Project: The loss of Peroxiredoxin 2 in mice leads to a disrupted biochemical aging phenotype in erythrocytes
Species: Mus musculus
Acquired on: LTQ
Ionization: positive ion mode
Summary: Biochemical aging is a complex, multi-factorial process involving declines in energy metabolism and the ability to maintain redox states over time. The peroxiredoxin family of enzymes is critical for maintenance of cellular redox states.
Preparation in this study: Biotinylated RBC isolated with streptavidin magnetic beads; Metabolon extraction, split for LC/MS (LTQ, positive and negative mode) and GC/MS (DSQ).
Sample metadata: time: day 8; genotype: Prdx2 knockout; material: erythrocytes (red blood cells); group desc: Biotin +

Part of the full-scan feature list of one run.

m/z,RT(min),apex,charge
560.3,5.15,1.4e4,-
635.6,5.15,1.3e4,-
667.4,5.15,1.2e4,-
536.3,5.16,6.9e4,-
478.8,5.16,6.5e4,1
292.1,5.16,6.4e4,-
329.2,5.16,5.7e4,-
535.3,5.16,5.6e4,-
754.4,5.16,5.2e4,-
677.1,5.16,5.0e4,-
670.7,5.16,4.6e4,-
669.9,5.16,3.6e4,-
333.2,5.16,2.7e4,-
506.2,5.16,2.7e4,-
425.4,5.16,2.2e4,-
473.4,5.16,1.8e4,-
540.0,5.16,1.8e4,-
482.2,5.16,1.7e4,-
787.4,5.16,1.6e4,-
244.1,5.17,8.0e4,-
435.8,5.17,7.5e4,-
434.9,5.17,6.7e4,-
676.7,5.17,6.4e4,1
243.1,5.17,5.6e4,-
287.9,5.17,4.6e4,-
428.2,5.17,4.6e4,-
281.1,5.17,4.2e4,-
616.4,5.17,3.5e4,-
621.4,5.17,3.4e4,1
332.0,5.17,2.5e4,-
639.4,5.17,2.5e4,-
531.3,5.17,1.9e4,-
630.3,5.17,1.8e4,-
636.8,5.17,1.7e4,-
589.1,5.17,1.7e4,-
105.1,5.17,1.2e4,-
398.2,5.17,8.3e4,-
468.2,5.17,5.1e4,-
766.3,5.17,4.1e4,-
903.8,5.17,2.5e4,-
788.5,5.17,1.8e4,-
472.3,5.18,7.9e4,-
368.3,5.18,7.9e4,-
352.5,5.18,7.3e4,-
605.5,5.18,3.7e4,-
800.4,5.18,2.8e4,-
562.2,5.18,2.4e4,-
689.7,5.18,1.2e4,-
815.4,5.18,1.1e4,-
776.5,5.19,5.1e4,-
821.6,5.19,2.2e4,-
758.4,5.19,2.0e4,-
519.1,5.19,1.4e4,-
489.4,5.19,5.5e4,-
339.2,5.19,5.3e4,-
755.3,5.19,3.6e4,-
769.6,5.19,3.5e4,-
179.1,5.19,3.5e4,-
554.7,5.19,3.1e4,-
266.3,5.19,2.7e4,-
469.5,5.19,2.7e4,-
632.8,5.19,1.8e4,-
877.7,5.19,1.6e4,-
752.5,5.19,1.5e4,-
609.5,5.19,1.5e4,-
779.9,5.20,8.0e4,1
376.2,5.20,7.6e4,-
458.0,5.20,4.4e4,-
333.5,5.20,4.3e4,-
768.4,5.20,4.2e4,-
738.2,5.20,4.1e4,-
664.3,5.20,3.5e4,-
675.2,5.20,2.7e4,-
838.5,5.20,2.4e4,-
392.4,5.20,2.4e4,-
558.5,5.20,2.4e4,-
717.3,5.20,2.0e4,-
872.7,5.20,2.0e4,-
789.3,5.20,1.9e4,-
902.6,5.20,1.6e4,-
910.7,5.20,1.4e4,-
513.0,5.20,1.2e4,-
321.3,5.21,8.1e4,-
466.2,5.21,5.1e4,-
763.2,5.21,3.1e4,-
904.1,5.21,3.1e4,-
685.0,5.21,3.0e4,-
553.2,5.21,1.7e4,-
708.2,5.21,1.6e4,-
521.5,5.21,1.4e4,-
162.0,5.21,1.4e4,-
118.1,5.21,1.2e4,-
235.2,5.21,6.3e4,-
320.3,5.21,5.5e4,-
790.4,5.21,4.8e4,-
319.3,5.21,4.4e4,-
349.3,5.21,3.0e4,-
651.2,5.21,2.8e4,-
143.2,5.21,1.4e4,-
582.2,5.21,1.1e4,-
